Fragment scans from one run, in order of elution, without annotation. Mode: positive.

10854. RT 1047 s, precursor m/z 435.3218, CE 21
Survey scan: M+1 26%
mz <- c(58.0067, 63.9015, 219.7985, 313.6972, 435.3249)
intensity <- c(0.39, 0.34, 0.41, 0.38, 1.00)

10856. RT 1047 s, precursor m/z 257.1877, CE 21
mz <- c(124.1500, 194.0097, 195.0130, 196.0051, 257.1875)
intensity <- c(0.01, 0.01, 0.03, 0.01, 1.00)

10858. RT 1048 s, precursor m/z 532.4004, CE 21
mz <- c(61.0503, 142.1226, 199.8260, 283.2072, 296.9018)
intensity <- c(0.27, 1.00, 0.24, 0.22, 0.23)

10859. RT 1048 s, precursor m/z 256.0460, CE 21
mz <- c(125.1073, 194.0093, 256.0460)
intensity <- c(0.07, 0.63, 1.00)

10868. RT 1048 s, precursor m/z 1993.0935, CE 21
mz <- c(160.0069, 176.8689, 209.2780, 251.7553, 273.8919, 287.0622, 290.6922, 412.7757, 1470.1066, 1792.3046)
intensity <- c(0.81, 0.82, 0.84, 0.74, 1.00, 0.85, 0.73, 0.79, 0.96, 0.79)

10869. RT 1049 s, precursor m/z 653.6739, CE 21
mz <- c(88.1119, 147.1425, 149.0747, 195.8391, 214.9296, 410.3348, 439.9663, 520.2232, 529.2875, 653.6722)
intensity <- c(1.00, 0.16, 0.21, 0.19, 0.23, 0.19, 0.23, 0.18, 0.19, 0.50)

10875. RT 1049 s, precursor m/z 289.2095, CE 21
mz <- c(88.1120, 115.9164, 156.9741, 168.8437, 199.0166, 225.2610, 259.9956)
intensity <- c(1.00, 0.13, 0.14, 0.13, 0.11, 0.11, 0.12)

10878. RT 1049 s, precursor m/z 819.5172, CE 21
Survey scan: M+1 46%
mz <- c(112.3954, 113.3070, 147.8331, 156.1748, 190.7239, 437.2491)
intensity <- c(0.37, 0.40, 0.37, 1.00, 0.41, 0.36)

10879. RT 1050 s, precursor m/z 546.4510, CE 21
mz <- c(111.8847, 142.1581, 156.1385, 234.0122, 386.0886, 423.3506, 497.8651, 523.7553)
intensity <- c(0.28, 0.30, 1.00, 0.33, 0.35, 0.30, 0.33, 0.29)

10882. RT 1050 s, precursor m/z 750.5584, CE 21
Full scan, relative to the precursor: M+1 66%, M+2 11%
mz <- c(88.1120, 750.5584)
intensity <- c(1.00, 0.61)

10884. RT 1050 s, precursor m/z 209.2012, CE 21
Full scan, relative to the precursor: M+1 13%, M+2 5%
mz <- c(149.0232, 167.0340, 209.2010)
intensity <- c(0.04, 0.01, 1.00)

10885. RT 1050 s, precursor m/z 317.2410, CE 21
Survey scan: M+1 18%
mz <- c(75.0336, 102.1276, 118.8912, 141.8301)
intensity <- c(0.13, 1.00, 0.12, 0.11)

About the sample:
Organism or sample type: Homo sapiens; human cytomegalovirus
Acquired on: Thermo Orbitrap Exploris 240
Time: 72 hours post infection
Dose: 100 ug/mL
Treatment: HCMV infection with phosphonoacetic acid
Material: cultured primary fibroblast cells
Strain: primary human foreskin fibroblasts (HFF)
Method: positive mode, reversed phase C18
Title: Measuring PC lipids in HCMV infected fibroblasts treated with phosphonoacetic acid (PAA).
